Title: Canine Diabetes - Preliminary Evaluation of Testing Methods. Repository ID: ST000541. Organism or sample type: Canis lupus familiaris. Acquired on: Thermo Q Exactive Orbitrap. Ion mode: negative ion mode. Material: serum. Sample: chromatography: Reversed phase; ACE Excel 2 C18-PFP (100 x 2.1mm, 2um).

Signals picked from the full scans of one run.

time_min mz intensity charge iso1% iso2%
1.13 190.036 6.8e4 - - -
1.13 293.049 6.7e4 - - -
1.13 275.038 5.7e4 - - -
1.13 114.056 5.2e4 - - -
1.13 224.963 4.9e4 - - -
1.13 187.036 4.5e4 - - -
1.13 136.863 4.2e4 - - -
1.13 166.833 3.9e4 - - -
1.13 210.914 3.7e4 - - -
1.13 248.900 3.2e4 - - -
1.15 103.003 2.7e5 - - -
1.15 146.961 2.0e5 - - -
1.15 145.062 2.0e5 - - -
1.15 115.040 1.6e5 - - -
1.15 164.947 1.4e5 - - -
1.15 203.104 3.4e4 - - -
1.15 186.930 3.3e4 - - -
1.15 178.949 3.1e4 - - -
1.16 130.051 3.0e5 - - -
1.16 203.067 8.3e4 - - -
1.16 215.104 7.9e4 - - -
1.16 159.005 5.0e4 - - -
1.16 196.885 3.3e4 - - -
1.17 155.010 2.5e5 - - -
1.17 169.062 1.7e5 - - -
1.17 111.020 1.0e5 - - -
1.17 236.060 3.5e4 - - -
1.19 88.938 3.4e5 - - -
1.19 161.009 1.6e5 - - -
1.19 158.046 1.2e5 - - -
1.19 330.996 1.1e5 - - -
1.19 268.990 6.9e4 - - -
1.19 323.028 6.0e4 - - -
1.19 208.983 5.9e4 - - -
1.19 103.040 5.0e4 - - -
1.20 208.974 4.0e5 - - -
1.20 307.035 3.8e5 - - -
1.20 232.975 3.5e5 - - -
1.20 306.998 2.2e5 - - -
1.20 232.939 2.2e5 - - -
1.20 306.962 2.0e5 - - -
1.20 244.991 1.9e5 - - -
1.20 178.994 1.8e5 - - -
1.20 269.025 1.4e5 - - -
1.20 74.024 1.0e5 - - -
1.20 228.049 6.5e4 - - -
1.20 126.998 5.1e4 - - -
1.20 267.072 4.9e4 - - -
1.20 231.967 3.1e4 - - -
1.21 262.972 3.7e5 - - -
1.21 148.980 2.3e5 - - -
1.21 188.949 2.0e5 - - -
1.21 224.999 1.3e5 - - -
1.21 84.009 9.6e4 - - -
1.21 202.978 8.6e4 - - -
1.21 178.920 7.2e4 - - -
1.21 110.025 5.8e4 - - -
1.21 374.985 3.2e4 - - -
1.21 161.026 3.1e4 - - -
1.21 216.966 3.1e4 - - -
1.21 282.993 3.0e4 - - -
1.22 218.982 4.2e5 - - -
1.22 177.040 4.1e5 - - -
1.22 117.019 3.6e5 - - -
1.22 71.013 2.3e5 - - -
1.22 203.014 2.1e5 - - -
1.22 125.001 2.0e5 - - -
1.22 264.966 1.9e5 - - -
1.22 92.007 1.6e5 - - -
1.22 278.980 1.4e5 - - -
1.22 269.088 1.4e5 - - -
1.22 115.020 1.3e5 - - -
1.22 221.012 1.3e5 - - -
1.22 258.096 1.1e5 - - -
1.22 251.077 1.1e5 - - -
1.22 144.030 1.0e5 - - -
1.22 115.004 9.5e4 - - -
1.22 270.944 9.1e4 - - -
1.22 350.951 7.2e4 - - -
1.22 313.051 7.1e4 - - -
1.22 268.978 6.4e4 - - -
1.22 168.041 6.3e4 - - -
1.22 177.004 5.9e4 - - -
1.22 73.029 3.3e4 - - -
1.22 240.983 3.3e4 - - -
1.22 247.030 3.2e4 - - -
1.23 88.040 2.9e5 - - -
1.23 221.078 2.7e5 - - -
1.23 220.976 1.2e5 - - -
1.23 253.094 1.1e5 - - -
1.23 202.005 9.2e4 - - -
1.23 375.022 9.1e4 - - -
1.23 188.056 9.0e4 - - -
1.23 243.060 8.9e4 - - -
1.23 114.024 3.5e4 - - -
1.23 240.947 3.1e4 - - -
1.25 278.124 4.1e5 - - -
1.25 154.062 2.1e5 - - -
1.25 368.120 1.6e5 - - -
1.25 145.014 1.3e5 - - -
